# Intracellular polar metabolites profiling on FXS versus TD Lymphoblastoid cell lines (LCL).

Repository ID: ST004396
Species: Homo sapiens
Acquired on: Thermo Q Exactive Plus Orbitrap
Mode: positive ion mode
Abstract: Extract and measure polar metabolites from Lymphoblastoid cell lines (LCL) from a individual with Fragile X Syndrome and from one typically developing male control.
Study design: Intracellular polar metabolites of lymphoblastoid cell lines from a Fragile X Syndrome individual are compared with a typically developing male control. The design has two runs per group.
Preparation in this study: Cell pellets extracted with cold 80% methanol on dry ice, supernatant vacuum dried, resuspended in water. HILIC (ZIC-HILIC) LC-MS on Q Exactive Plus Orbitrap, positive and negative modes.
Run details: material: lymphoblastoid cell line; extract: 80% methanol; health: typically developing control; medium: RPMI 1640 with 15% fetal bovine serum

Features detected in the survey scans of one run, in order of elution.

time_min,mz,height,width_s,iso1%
4.51,221.116,7.4e4,13,-
4.51,463.208,7.2e4,16,-
4.51,97.040,7.1e4,9,-
4.51,206.147,6.3e4,21,-
4.51,132.089,6.3e4,11,-
4.51,100.051,5.6e4,11,-
4.51,160.043,5.3e4,16,-
4.51,209.154,4.3e4,10,-
4.51,168.066,3.4e4,7,-
4.53,455.185,1.7e5,9,-
4.53,178.053,1.3e5,14,-
4.53,182.056,1.1e5,17,-
4.53,375.098,9.6e4,23,-
4.53,556.283,7.7e4,7,-
4.53,166.072,6.7e4,23,-
4.53,232.169,6.2e4,68,-
4.53,156.102,4.9e4,13,-
4.53,105.074,4.8e4,14,-
4.53,134.096,3.9e4,7,-
4.53,216.158,2.9e4,7,-
4.55,115.063,3.7e5,6,-
4.55,266.079,1.9e5,19,-
4.55,142.123,7.0e4,13,-
4.55,179.126,6.2e4,17,-
4.55,213.138,5.9e4,27,-
4.55,140.143,5.1e4,14,-
4.58,245.095,1.7e5,17,-
4.58,210.133,1.0e5,21,-
4.58,300.201,7.6e4,32,-
4.58,164.092,6.4e4,24,-
4.58,155.093,6.1e4,14,-
4.58,286.237,4.6e4,11,-
4.58,217.159,4.1e4,13,-
4.60,115.087,3.0e5,11,-
4.60,152.022,1.4e5,17,-
4.60,199.091,1.4e5,16,-
4.60,186.222,1.0e5,79,-
4.60,357.156,5.0e4,7,-
4.62,309.126,1.0e5,27,-
4.62,277.199,7.6e4,20,-
4.62,101.060,6.7e4,50,-
4.62,157.133,6.7e4,22,-
4.62,228.123,5.9e4,34,-
4.62,188.201,5.9e4,14,-
4.62,239.128,5.9e4,82,-
4.62,169.122,5.7e4,24,-
4.62,106.053,4.6e4,20,-
4.62,98.060,4.2e4,53,-
4.62,240.142,3.5e4,16,-
4.62,236.149,2.9e4,13,-
4.65,332.331,3.9e5,6,-
4.65,362.326,3.1e5,6,-
4.65,156.991,2.2e5,9,-
4.65,307.267,1.6e5,24,-
4.65,258.170,1.1e5,13,-
4.65,482.405,9.6e4,9,-
4.65,438.378,8.9e4,53,-
4.65,100.040,8.4e4,133,-
4.65,570.457,7.5e4,26,-
4.65,114.074,7.3e4,7,-
4.65,788.615,6.9e4,30,-
4.65,72.045,5.9e4,16,-
4.65,168.123,5.7e4,24,-
4.65,226.082,4.6e4,13,-
4.65,246.242,4.2e4,21,-
4.67,325.154,2.0e5,16,-
4.67,182.102,1.7e5,20,-
4.67,345.026,1.7e5,19,-
4.67,114.062,1.7e5,16,-
4.67,101.071,9.4e4,11,-
4.67,172.097,6.0e4,29,-
4.67,167.107,5.7e4,23,-
4.67,84.064,4.8e4,19,-
4.67,199.176,4.2e4,30,-
4.70,171.076,2.3e5,19,-
4.70,345.046,1.2e5,19,-
4.70,345.157,1.0e5,16,-
4.70,127.050,8.1e4,22,-
4.70,122.071,7.5e4,76,-
4.70,143.081,7.0e4,17,-
4.70,132.081,5.3e4,52,-
4.70,86.522,5.1e4,19,-
4.70,234.185,5.1e4,49,-
4.70,206.067,4.9e4,32,-
4.70,133.076,4.4e4,17,-
4.70,213.123,4.4e4,11,-
4.72,85.077,1.4e5,69,-
4.72,215.139,1.4e5,14,-
4.72,154.123,7.2e4,50,-
4.72,237.087,6.5e4,9,-
4.72,298.114,6.4e4,16,-
4.72,333.335,5.6e4,16,-
4.72,115.050,5.0e4,7,-
4.72,182.048,4.3e4,9,-
4.74,221.186,3.8e5,6,-
4.74,202.180,3.7e5,6,-
4.74,104.110,3.3e5,9,-
4.74,146.081,3.1e5,22,-
4.74,267.180,2.7e5,6,-
4.74,172.133,2.7e5,9,-
4.74,367.068,2.2e5,17,29
4.74,751.087,1.9e5,22,46
4.74,71.074,1.7e5,19,-
4.74,272.185,1.2e5,26,-
4.74,326.378,1.2e5,23,-
4.74,312.238,1.2e5,6,-
4.74,243.185,1.2e5,13,26
4.74,344.078,1.2e5,20,-
4.74,261.131,1.1e5,13,-
4.74,140.118,1.0e5,134,-
4.74,200.143,9.3e4,34,-
4.74,121.105,9.2e4,10,-
4.74,164.107,9.2e4,27,-
4.74,174.149,8.7e4,23,-
4.74,206.102,8.4e4,11,-
4.74,141.139,8.0e4,60,-
4.74,127.087,7.8e4,63,-
4.74,193.122,7.0e4,113,-
4.74,197.165,6.7e4,43,-
4.74,200.237,6.6e4,33,-
4.74,123.092,6.5e4,56,-
4.74,183.186,6.5e4,7,-
4.74,306.227,6.4e4,26,-
4.74,112.076,6.3e4,123,-
4.74,138.091,6.1e4,11,-
4.74,176.143,5.4e4,46,-
4.74,216.158,5.1e4,14,-
4.74,119.126,5.0e4,10,-
4.74,167.093,4.8e4,11,-
4.74,192.138,4.6e4,58,-
4.74,348.227,4.6e4,10,-
4.77,88.113,4.0e5,65,-
4.77,241.154,2.6e5,24,-
4.77,103.055,2.4e5,14,-
4.77,300.089,1.9e5,22,-
4.77,130.123,1.8e5,9,-
4.77,165.076,1.4e5,17,-
4.77,276.126,1.3e5,27,-
4.77,118.065,1.2e5,19,-
4.77,163.075,1.1e5,50,-
4.77,208.170,7.7e4,134,-
4.77,451.036,7.7e4,37,-
4.77,314.268,7.3e4,23,-
4.77,192.069,5.0e4,9,-
4.77,147.065,3.9e4,11,-
4.77,377.228,3.4e4,14,-
4.79,144.081,1.1e5,14,-
4.79,387.194,1.0e5,10,-
4.79,142.086,8.4e4,49,-
4.79,190.086,6.2e4,13,-
4.79,227.139,5.6e4,16,-
4.79,253.180,5.5e4,53,-
4.79,468.389,4.5e4,63,-
4.82,158.117,3.2e5,17,-
4.82,210.050,1.6e5,14,-
4.82,91.030,7.0e4,53,-
4.82,170.117,6.8e4,53,-
4.82,345.296,6.1e4,20,-
4.82,100.051,6.1e4,53,-
4.82,78.956,5.9e4,26,-
4.82,250.043,4.8e4,10,-
4.82,148.112,4.3e4,49,-
4.82,149.071,3.6e4,42,-
4.82,196.126,3.5e4,9,-
4.84,75.056,1.8e5,135,-
4.84,267.180,1.6e5,13,-
4.84,156.065,1.4e5,19,-
4.84,149.060,1.2e5,13,-
4.84,279.093,1.0e5,42,-
4.84,207.113,8.8e4,14,-
4.84,428.275,8.8e4,117,-
4.84,305.157,6.8e4,14,-
4.84,131.049,6.0e4,9,-
4.84,126.066,6.0e4,53,-
4.84,95.086,5.6e4,65,-
4.84,166.064,5.1e4,59,-
4.84,275.103,4.3e4,29,-
4.84,105.070,4.0e4,23,-
4.84,93.070,3.4e4,42,-
4.86,229.154,1.9e5,17,-
4.86,345.153,1.4e5,24,-
4.86,132.066,9.5e4,37,-
4.86,304.211,6.1e4,20,-
4.86,211.169,5.6e4,66,-
4.86,294.154,5.2e4,12,-
4.86,297.242,3.4e4,30,-
4.89,114.092,3.9e5,49,-
4.89,255.097,8.3e4,23,-
4.89,174.076,7.7e4,17,-
4.89,128.143,7.4e4,37,-
4.89,83.086,4.3e4,29,-
4.91,117.102,2.2e5,24,-
4.91,206.025,1.2e5,13,-
4.91,198.124,5.4e4,59,-
4.91,171.138,4.6e4,49,-
4.91,270.315,3.1e4,19,-
4.94,112.051,3.1e5,7,-
4.94,361.081,9.8e4,7,-
4.94,190.050,9.4e4,30,-
4.94,303.122,9.2e4,9,-
